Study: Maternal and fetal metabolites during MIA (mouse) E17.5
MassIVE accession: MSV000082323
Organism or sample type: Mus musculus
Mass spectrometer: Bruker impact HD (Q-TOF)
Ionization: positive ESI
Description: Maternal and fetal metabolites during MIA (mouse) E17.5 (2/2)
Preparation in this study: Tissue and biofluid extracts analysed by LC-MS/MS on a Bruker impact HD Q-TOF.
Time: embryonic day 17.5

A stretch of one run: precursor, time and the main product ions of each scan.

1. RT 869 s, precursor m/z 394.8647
158.9639 999
90.9777 926
226.9508 704
351.9333 209
261.0700 141
207.0301 137
335.1862 132
269.1484 124
169.0444 111
226.8474 111
270.9803 111
148.9814 107
170.0132 98
186.9603 98
279.9841 94
324.8936 94
377.2938 94
266.8275 90
268.0627 90
158.0222 81
236.9372 77
317.1433 77

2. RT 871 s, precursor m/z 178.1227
178.1245 999
119.0532 157
161.1033 115
132.9960 94
138.0826 77
153.9403 77

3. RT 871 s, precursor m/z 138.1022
138.1006 999
80.9483 166
95.0640 104
121.9129 77
98.0631 66

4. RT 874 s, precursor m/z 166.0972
124.0859 999
148.0836 525
125.1010 453
135.8592 391
137.1091 329
149.0892 288
125.0815 257
150.0841 227
107.0609 216
125.0706 216

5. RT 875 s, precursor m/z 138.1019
138.1011 999
97.0727 58
94.0654 34

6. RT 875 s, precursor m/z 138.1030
138.1043 999
97.0765 71
78.9266 65
110.0492 55
121.0745 55

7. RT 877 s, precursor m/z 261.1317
261.1319 999
228.8937 101
109.1049 78
204.0172 73
143.0562 68
144.9820 65
138.0959 62
164.1051 60
90.9772 57
201.0179 55
145.0605 52
222.9682 52
176.1076 47
177.0932 47
207.1355 39
183.0926 36
178.1471 31

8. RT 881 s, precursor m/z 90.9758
88.0042 999
77.6636 144
78.9997 125

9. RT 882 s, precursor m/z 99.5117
97.0090 999
88.0042 640
98.0067 114
96.0061 93
74.9383 89
93.9971 52
78.9949 46

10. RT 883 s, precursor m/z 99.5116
97.0090 999
88.0036 716
96.0081 68
98.0079 64
87.9829 62
97.1126 56
78.9947 41

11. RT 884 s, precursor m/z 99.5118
97.0091 999
88.0039 227
98.0078 144
78.9966 81
89.0018 56
92.9488 46
96.0099 44

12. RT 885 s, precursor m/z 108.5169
87.0044 999
98.0115 900
86.0053 600
106.0137 293
107.0152 198
97.0076 131
74.9377 120
97.9495 120
95.0284 109
96.0101 109
99.0015 106
89.0006 95
104.0367 92
100.0145 88
98.0664 78
100.9483 74
95.9750 53

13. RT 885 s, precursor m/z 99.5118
97.0090 999
88.0035 366
96.0091 261
87.0032 204
98.0067 191
89.0021 80
74.9369 43
78.9993 37
90.9463 30

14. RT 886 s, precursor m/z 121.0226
113.9649 999
109.0151 934
118.9648 813
96.9397 747
111.9704 663
117.9610 570
97.0057 504
78.9299 495
106.0163 467
114.9786 411
116.9746 392
97.0269 364
112.9650 327
121.0244 327
110.0147 318
107.8900 290
88.0210 280
100.0522 280
91.9627 252
111.0207 252
118.0043 252
114.9459 243

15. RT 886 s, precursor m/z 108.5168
98.0127 999
96.0089 945
87.0031 720
86.0047 690
95.0106 574
105.0099 138
90.9469 135
106.0174 119
76.9982 95
98.0383 92
85.8791 87
95.0320 87
103.9384 87
77.9990 84
102.9454 84
102.8731 79
89.0050 68
90.9032 62
98.9546 62

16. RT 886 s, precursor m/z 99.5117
97.0090 999
87.0029 432
96.0088 391
88.0037 330
98.0065 114
77.9972 80
90.9468 52
78.9985 30

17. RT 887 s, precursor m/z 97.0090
87.0017 999
86.0063 489
92.0012 276
77.0078 149

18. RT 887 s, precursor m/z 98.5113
96.0088 999
87.0033 852
97.0083 318
88.0049 106
86.0049 99
95.0088 65
77.9977 49
77.0010 39
90.9440 33

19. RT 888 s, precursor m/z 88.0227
86.0076 999
86.5016 645
85.9938 343
83.5220 271

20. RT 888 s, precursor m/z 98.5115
87.0032 999
96.0084 748
97.0092 113
95.0107 112
86.0073 88
88.0062 46
77.9999 38
90.9465 33

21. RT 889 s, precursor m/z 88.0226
86.0053 999
77.9973 240
77.0037 177

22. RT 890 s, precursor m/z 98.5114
96.0087 999
87.0034 949
86.0046 64
95.0114 52
97.0093 43
90.9446 42

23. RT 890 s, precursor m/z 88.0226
86.0080 999
76.9996 443
77.9992 179
74.9377 127
82.9967 123

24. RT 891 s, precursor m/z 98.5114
87.0037 999
96.0084 858
77.9978 82
86.0056 55
88.0049 40
95.0092 33
90.9467 31

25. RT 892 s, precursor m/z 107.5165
95.0115 999
87.0039 747
86.0065 495
93.0190 479
105.0015 260
105.0131 227
95.1194 211
84.0131 203
97.9519 195
99.0039 187
104.0190 187
87.9706 162
88.8747 138

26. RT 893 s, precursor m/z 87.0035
87.0035 999
84.0123 125
77.9980 65

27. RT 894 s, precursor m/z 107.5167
86.0040 999
93.0185 973
95.0115 707
88.0247 371
89.1018 336
75.0095 318
76.9992 292
84.0043 265
99.9459 248
105.0121 203
90.9482 159

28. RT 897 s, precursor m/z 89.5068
87.0035 999
77.9982 91
86.0055 85

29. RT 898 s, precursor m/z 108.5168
87.0036 999
96.0089 539
99.9470 196
90.9471 114
86.0068 101
77.9985 88
95.0111 56

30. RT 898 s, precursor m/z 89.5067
87.0040 999
88.0045 79
86.0060 64

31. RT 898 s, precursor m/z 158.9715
114.9706 999
113.9633 512
153.9555 425
128.9491 368
97.9689 350
141.9584 346
146.9608 321
133.9871 194
115.9793 192
131.9731 184
112.9765 158
90.9453 154
135.9477 131
118.9425 119
133.9488 119
116.9702 105
125.9627 105
107.9471 89
136.9453 89
116.9511 87
125.0022 87
135.9313 87

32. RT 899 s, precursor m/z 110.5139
87.0041 999
96.0091 494
99.0117 138
99.9473 96
86.0065 92
77.9982 71
97.0092 67
90.9472 56
88.0040 49

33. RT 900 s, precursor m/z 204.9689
181.9500 999
163.9375 240
131.9740 212
84.9584 208
129.9597 199
113.9637 190
179.9606 185
198.9938 181
175.9133 176
134.9756 158
180.9842 158
161.9799 154
133.9860 149
176.9920 149
185.9514 149
203.0842 136
151.9782 131
158.9828 118
161.9397 118
160.9527 108
177.9786 108
192.9969 108

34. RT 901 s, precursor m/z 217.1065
217.1036 999
174.9519 139
209.9392 121
134.9577 118
151.9357 118
215.0980 118
132.9594 109
177.9717 106
201.9674 103
196.9526 100
123.0790 89
133.9304 89
186.0599 89
174.9825 86
114.9737 83
136.9197 83
155.9327 74
178.9597 71
134.9344 68
149.9386 68
156.8908 68
176.9765 65
